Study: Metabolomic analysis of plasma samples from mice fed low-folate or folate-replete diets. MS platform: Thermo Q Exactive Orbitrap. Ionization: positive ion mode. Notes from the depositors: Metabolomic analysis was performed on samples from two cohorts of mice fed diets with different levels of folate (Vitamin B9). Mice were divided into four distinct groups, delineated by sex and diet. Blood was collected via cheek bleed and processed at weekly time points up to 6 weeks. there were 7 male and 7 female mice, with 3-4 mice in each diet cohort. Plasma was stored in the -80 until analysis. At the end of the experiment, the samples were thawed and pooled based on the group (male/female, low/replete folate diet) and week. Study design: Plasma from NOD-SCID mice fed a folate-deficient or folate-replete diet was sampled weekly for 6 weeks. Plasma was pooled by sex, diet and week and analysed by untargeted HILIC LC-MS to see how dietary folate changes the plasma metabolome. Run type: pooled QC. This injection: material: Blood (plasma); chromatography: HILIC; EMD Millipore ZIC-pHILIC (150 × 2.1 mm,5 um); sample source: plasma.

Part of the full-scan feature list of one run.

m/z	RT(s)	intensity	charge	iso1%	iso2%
226.084	192	1.2e5	-	-	-
233.186	192	1.1e5	-	-	-
256.263	192	9.4e4	-	-	-
81.070	192	8.9e4	-	-	-
331.002	192	8.5e4	-	-	-
873.772	192	8.0e4	-	-	-
179.104	193	1.8e5	-	-	-
202.050	193	1.7e5	-	-	-
97.101	193	1.1e5	-	-	-
391.157	193	1.0e5	-	-	-
206.140	193	9.6e4	-	-	-
151.075	193	9.4e4	-	-	-
107.086	194	3.0e5	-	-	-
250.093	194	2.4e5	-	-	-
126.055	194	1.6e5	-	-	-
84.508	194	1.4e5	-	-	-
324.845	194	1.4e5	-	-	-
91.971	194	1.1e5	-	-	-
203.058	194	1.1e5	-	-	-
90.066	194	1.1e5	-	-	-
829.752	194	9.5e4	-	-	-
136.084	194	9.4e4	-	-	-
441.224	194	9.4e4	-	-	-
140.107	194	9.3e4	-	-	-
213.160	194	8.7e4	-	-	-
243.149	194	8.5e4	-	-	-
104.071	195	7.4e5	-	-	-
154.086	195	6.0e5	-	-	-
112.076	195	2.0e5	-	-	-
223.118	195	1.9e5	-	-	-
212.013	195	1.5e5	-	-	-
272.186	195	1.4e5	-	-	-
232.118	195	1.1e5	-	-	-
211.108	195	9.5e4	-	-	-
128.071	196	6.2e5	-	-	-
207.134	196	1.0e5	-	-	-
115.095	196	9.0e4	-	-	-
705.580	196	7.9e4	-	-	-
135.081	198	8.9e5	-	-	-
253.128	198	4.0e5	-	-	-
125.115	198	3.5e5	-	-	-
270.155	198	1.4e5	-	-	-
836.544	198	1.1e5	-	-	-
212.179	198	9.6e4	-	-	-
181.134	198	9.3e4	-	-	-
297.160	198	9.3e4	-	-	-
99.044	198	8.5e4	-	-	-
152.107	199	9.3e5	-	-	-
143.126	199	5.2e5	-	-	-
128.954	199	1.6e5	-	-	-
84.396	199	1.5e5	-	-	-
91.971	199	1.1e5	-	-	-
90.066	199	9.7e4	-	-	-
277.199	199	9.3e4	-	-	-
228.232	200	2.7e5	-	-	-
117.070	200	1.5e5	-	-	-
178.053	200	1.5e5	-	-	-
244.154	201	4.9e5	-	-	-
140.082	201	4.5e5	-	-	-
336.193	201	7.9e4	-	-	-
146.081	202	1.8e5	-	-	-
184.170	202	1.6e5	-	-	-
212.016	202	1.1e5	-	-	-
76.039	202	8.2e4	-	-	-
124.076	202	7.8e4	-	-	-
270.315	203	4.3e5	-	-	-
289.248	203	9.0e4	-	-	-
167.082	205	3.1e5	-	-	-
282.191	205	9.9e4	-	-	-
149.071	206	1.4e5	-	-	-
242.284	206	1.4e5	-	-	-
843.070	206	8.2e4	-	-	-
222.113	206	8.0e4	-	-	-
185.092	207	7.9e5	-	-	-
216.134	207	2.3e5	-	-	-
242.223	207	1.7e5	-	-	-
263.139	207	1.6e5	-	-	-
269.150	207	1.0e5	-	-	-
195.077	208	3.0e5	1	22	-
251.047	208	1.3e5	-	-	-
134.086	208	1.2e5	-	-	-
248.029	208	8.5e4	-	-	-
89.060	209	9.8e5	1	9	-
243.207	209	8.6e5	-	-	-
198.112	209	1.7e5	-	-	-
285.084	209	1.2e5	-	-	-
293.171	209	1.2e5	-	-	-
123.080	209	1.1e5	-	-	-
141.091	209	9.8e4	-	-	-
389.083	209	9.2e4	-	-	-
156.063	211	8.9e5	-	-	-
286.103	211	5.5e5	-	-	-
160.133	211	5.2e5	-	-	-
85.076	211	4.1e5	-	-	-
103.087	211	1.7e5	-	-	-
168.102	211	1.6e5	-	-	-
84.396	211	1.4e5	-	-	-
621.063	211	1.1e5	-	-	-
896.768	211	1.0e5	-	-	-
139.087	211	9.1e4	-	-	-
184.058	211	8.8e4	-	-	-
190.071	211	8.8e4	-	-	-
70.065	211	8.4e4	-	-	-
139.112	211	8.2e4	-	-	-
127.039	212	4.0e5	-	-	-
211.144	212	2.8e5	-	-	-
162.076	212	2.4e5	-	-	-
86.951	212	1.0e5	-	-	-
186.096	212	9.2e4	-	-	-
233.092	213	6.5e5	1	15	-
112.051	213	4.8e5	-	-	-
114.128	213	2.2e5	-	-	-
308.085	213	1.7e5	-	-	-
141.004	213	1.2e5	-	-	-
84.508	213	1.2e5	-	-	-
898.783	213	1.0e5	-	-	-
119.090	213	8.4e4	-	-	-
234.084	213	8.2e4	-	-	-
405.199	214	2.2e5	-	-	-
829.753	214	1.2e5	-	-	-
848.767	214	1.1e5	-	-	-
421.322	214	8.6e4	-	-	-
414.141	215	1.5e5	-	-	-
244.210	215	1.3e5	-	-	-
109.032	215	1.1e5	-	-	-
205.127	215	1.0e5	-	-	-
141.066	215	9.5e4	-	-	-
186.076	215	9.1e4	-	-	-
144.102	215	8.8e4	-	-	-
232.166	215	8.2e4	-	-	-
263.102	217	3.0e5	-	-	-
175.090	217	1.2e5	-	-	-
209.129	217	1.1e5	-	-	-
233.151	217	9.8e4	-	-	-
311.160	217	8.5e4	-	-	-
155.082	217	8.2e4	-	-	-
73.065	218	9.7e5	-	-	-
212.105	218	3.0e5	-	-	-
85.028	218	1.7e5	-	-	-
319.166	218	1.1e5	-	-	-
111.044	218	1.0e5	-	-	-
287.160	218	9.4e4	-	-	-
140.054	218	9.3e4	-	-	-
453.239	218	9.0e4	-	-	-
251.000	218	9.0e4	-	-	-
91.971	218	8.3e4	-	-	-
142.086	219	4.5e5	-	-	-
113.071	219	2.3e5	-	-	-
120.044	219	2.1e5	-	-	-
427.117	219	2.1e5	-	-	-
113.035	219	1.4e5	-	-	-
253.118	219	1.2e5	-	-	-
132.102	219	1.1e5	-	-	-
145.097	219	1.0e5	-	-	-
87.511	219	9.2e4	-	-	-
160.097	220	4.5e5	-	-	-
377.145	220	2.7e5	-	-	-
151.061	220	2.4e5	-	-	-
251.160	220	1.6e5	-	-	-
86.951	220	1.2e5	-	-	-
204.123	222	7.2e5	-	-	-
118.123	222	5.7e5	-	-	-
240.102	222	2.3e5	1	29	-
158.027	222	2.1e5	-	-	-
219.134	222	1.2e5	-	-	-
84.508	222	1.2e5	-	-	-
787.664	222	9.1e4	-	-	-
568.339	222	8.1e4	-	-	-
245.149	223	3.0e5	-	-	-
151.061	224	3.2e5	-	-	-
178.107	224	1.9e5	-	-	-
85.028	224	1.6e5	-	-	-
86.951	224	1.0e5	-	-	-
181.086	224	9.2e4	-	-	-
143.154	224	8.8e4	-	-	-
231.098	224	8.1e4	-	-	-
205.118	225	2.1e5	-	-	-
452.737	225	1.6e5	-	-	-
281.149	225	1.3e5	-	-	-
212.079	225	9.8e4	-	-	-
167.034	225	9.4e4	-	-	-
901.803	225	8.9e4	-	-	-
251.047	225	8.5e4	-	-	-
185.027	225	8.1e4	-	-	-
413.137	226	6.7e5	-	-	-
118.123	226	5.9e5	-	-	-
836.411	226	1.1e5	-	-	-
229.155	228	3.6e5	1	15	-
212.081	228	1.5e5	-	-	-
139.075	229	9.0e5	-	-	-
271.074	229	2.5e5	-	-	-
312.130	229	1.4e5	-	-	-
163.097	229	1.1e5	-	-	-
182.118	229	9.7e4	-	-	-
180.088	229	8.7e4	-	-	-
241.093	230	8.9e4	-	-	-
212.106	231	3.2e5	-	-	-
158.118	231	2.5e5	-	-	-
261.121	231	1.4e5	-	-	-
416.110	231	1.1e5	-	-	-
92.008	231	1.0e5	-	-	-
842.401	232	1.1e5	-	-	-
243.149	232	9.5e4	-	-	-
91.971	232	8.7e4	-	-	-
359.131	232	8.7e4	-	-	-
86.096	232	8.0e4	-	-	-
168.113	232	7.9e4	-	-	-
209.102	234	4.3e5	-	-	-
169.069	234	1.4e5	-	-	-
206.140	234	8.4e4	-	-	-
234.134	235	1.9e5	-	-	-
202.017	235	9.5e4	-	-	-
103.087	236	5.5e5	-	-	-
98.071	236	5.3e5	-	-	-
282.010	236	1.5e5	-	-	-
146.060	236	9.5e4	-	-	-
87.511	236	8.5e4	-	-	-
212.087	237	3.9e5	-	-	-
84.396	237	1.3e5	-	-	-
212.179	237	1.2e5	-	-	-
164.092	237	1.0e5	-	-	-
231.134	238	4.7e5	-	-	-
212.128	238	1.0e5	-	-	-
836.544	238	8.8e4	-	-	-
873.771	238	8.2e4	-	-	-
253.093	240	3.2e5	-	-	-
874.783	240	2.4e5	1	64	-
169.061	241	5.4e5	-	-	-
226.107	241	8.4e4	-	-	-
330.100	241	7.8e4	-	-	-
137.046	242	8.5e5	1	7	-
276.196	242	4.6e5	-	-	-
138.091	242	3.9e5	-	-	-
120.066	242	2.4e5	-	-	-
268.104	242	2.2e5	-	-	-
240.142	242	1.6e5	-	-	-
353.207	242	1.4e5	-	-	-
900.799	242	1.3e5	-	-	-
189.087	242	1.2e5	-	-	-
84.508	242	1.1e5	-	-	-
336.180	242	1.0e5	-	-	-
90.065	242	9.4e4	-	-	-
92.045	242	8.4e4	-	-	-
193.134	243	3.1e5	-	-	-
129.110	243	2.1e5	-	-	-
188.071	243	2.0e5	-	-	-
160.076	243	1.7e5	-	-	-
254.102	243	1.2e5	-	-	-
147.044	244	1.7e5	-	-	-
273.954	244	1.6e5	-	-	-
180.102	244	1.5e5	-	-	-
133.052	244	1.3e5	-	-	-
276.180	244	1.2e5	-	-	-
313.983	244	1.1e5	-	-	-
151.087	244	1.0e5	-	-	-
896.768	244	9.3e4	-	-	-
876.798	245	1.9e5	-	-	-
227.103	245	1.2e5	-	-	-
469.068	245	1.1e5	-	-	-
690.617	245	9.7e4	-	-	-
162.022	245	8.8e4	-	-	-
175.087	245	8.4e4	-	-	-
257.981	247	5.0e5	-	-	-
365.207	247	4.6e5	-	-	-
110.096	247	4.4e5	-	-	-
111.080	247	3.9e5	-	-	-
262.201	247	1.7e5	-	-	-
84.396	247	1.3e5	-	-	-
243.134	247	1.2e5	-	-	-
430.380	247	1.1e5	-	-	-
212.109	247	9.6e4	-	-	-
134.096	247	9.4e4	-	-	-
218.082	247	9.3e4	-	-	-
251.047	247	8.0e4	-	-	-
126.103	248	1.1e6	-	-	-
103.087	248	8.6e5	-	-	-
196.094	248	7.7e5	-	-	-
224.092	248	6.5e5	1	15	-
165.114	248	6.0e5	-	-	-
136.076	248	5.8e5	-	-	-
110.071	248	3.3e5	-	-	-
97.076	248	3.0e5	-	-	-
118.065	248	2.9e5	-	-	-
182.081	248	2.8e5	-	-	-
122.071	248	2.6e5	-	-	-
140.082	248	2.6e5	-	-	-
297.144	248	2.2e5	-	-	-
128.082	248	2.1e5	-	-	-
261.144	248	1.9e5	-	-	-
137.082	248	1.8e5	-	-	-
84.056	248	1.6e5	-	-	-
136.087	248	1.5e5	-	-	-
157.086	248	1.4e5	-	-	-
83.085	248	1.2e5	-	-	-
318.938	248	1.2e5	-	-	-
188.165	248	1.1e5	-	-	-
127.087	248	8.1e4	-	-	-
202.086	249	2.0e5	-	-	-
255.134	249	1.5e5	-	-	-
99.055	249	1.4e5	-	-	-
138.066	249	1.2e5	-	-	-
902.814	249	1.1e5	-	-	-
93.070	249	9.5e4	-	-	-
178.086	250	2.7e5	-	-	-
175.116	250	2.6e5	-	-	-
160.133	250	2.5e5	-	-	-
190.107	250	2.1e5	-	-	-
121.065	250	1.7e5	-	-	-
257.113	251	3.4e5	-	-	-
212.106	251	2.6e5	-	-	-
212.014	251	1.5e5	-	-	-
872.768	251	1.3e5	-	-	-
225.123	251	1.2e5	-	-	-
165.055	251	9.9e4	-	-	-
198.132	252	1.6e5	-	-	-
396.916	252	1.2e5	-	-	-
95.085	252	9.1e4	-	-	-
164.128	254	1.2e5	-	-	-
219.113	254	7.8e4	-	-	-
112.051	255	3.9e5	-	-	-
74.060	255	2.3e5	-	-	-
258.108	255	1.7e5	-	-	-
246.074	255	1.3e5	-	-	-
92.008	255	1.2e5	-	-	-
91.971	255	8.8e4	-	-	-
92.045	255	8.6e4	-	-	-
140.071	255	8.6e4	-	-	-
290.135	255	8.2e4	-	-	-
121.028	255	8.0e4	-	-	-
172.097	256	5.3e5	-	-	-
189.123	256	1.2e5	-	-	-
161.096	256	1.1e5	-	-	-
151.097	258	1.5e5	-	-	-
176.081	260	2.0e5	-	-	-
431.097	260	1.8e5	-	-	-
112.076	260	1.1e5	-	-	-
401.247	260	1.0e5	-	-	-
297.160	260	1.0e5	-	-	-
257.165	260	9.7e4	-	-	-
165.102	260	8.8e4	-	-	-
84.508	261	9.7e4	-	-	-
842.736	261	8.7e4	-	-	-
140.107	261	8.2e4	-	-	-
86.951	261	7.9e4	-	-	-
242.113	262	1.0e5	-	-	-
195.113	262	8.2e4	-	-	-
290.171	262	8.0e4	-	-	-
85.076	263	4.6e5	-	-	-
180.077	263	1.4e5	-	-	-
92.045	263	9.7e4	-	-	-
126.066	264	1.0e6	-	-	-
271.092	264	2.4e5	-	-	-
115.058	264	1.7e5	-	-	-
229.191	264	1.3e5	-	-	-
84.396	264	1.0e5	-	-	-
91.971	264	8.1e4	-	-	-
136.062	266	5.0e5	-	-	-
212.106	266	2.9e5	-	-	-
176.038	266	1.8e5	-	-	-
149.092	266	1.2e5	-	-	-
182.085	266	8.9e4	-	-	-
258.145	266	8.1e4	-	-	-
87.510	266	7.8e4	-	-	-
164.092	267	3.0e5	-	-	-
304.899	267	9.4e4	-	-	-
151.075	267	7.8e4	-	-	-
100.076	268	3.6e5	-	-	-
186.113	268	1.2e5	-	-	-
92.045	268	9.3e4	-	-	-
244.118	268	7.8e4	-	-	-
117.085	269	9.4e5	-	-	-
217.118	269	5.3e5	1	17	-
176.083	269	3.9e5	-	-	-
115.095	269	8.5e4	-	-	-
192.102	270	1.3e5	-	-	-
212.110	270	1.2e5	-	-	-
212.179	270	1.1e5	-	-	-
245.113	270	9.0e4	-	-	-
135.105	270	7.8e4	-	-	-
85.076	272	6.9e5	-	-	-
98.071	272	4.7e5	-	-	-
103.087	272	1.9e5	-	-	-
324.092	272	1.0e5	-	-	-
243.084	272	8.8e4	-	-	-
86.951	272	8.1e4	-	-	-
394.189	272	7.8e4	-	-	-
115.087	273	6.2e5	-	-	-
139.042	273	1.8e5	-	-	-
212.012	273	1.3e5	-	-	-
302.196	273	1.1e5	-	-	-
84.508	273	9.0e4	-	-	-
152.057	273	8.9e4	-	-	-
804.550	273	8.7e4	-	-	-
171.076	274	4.8e5	-	-	-
199.108	274	1.4e5	-	-	-
212.082	274	1.2e5	-	-	-
187.108	274	1.2e5	-	-	-
91.971	274	1.1e5	-	-	-
215.103	274	1.0e5	-	-	-
174.076	274	8.5e4	-	-	-
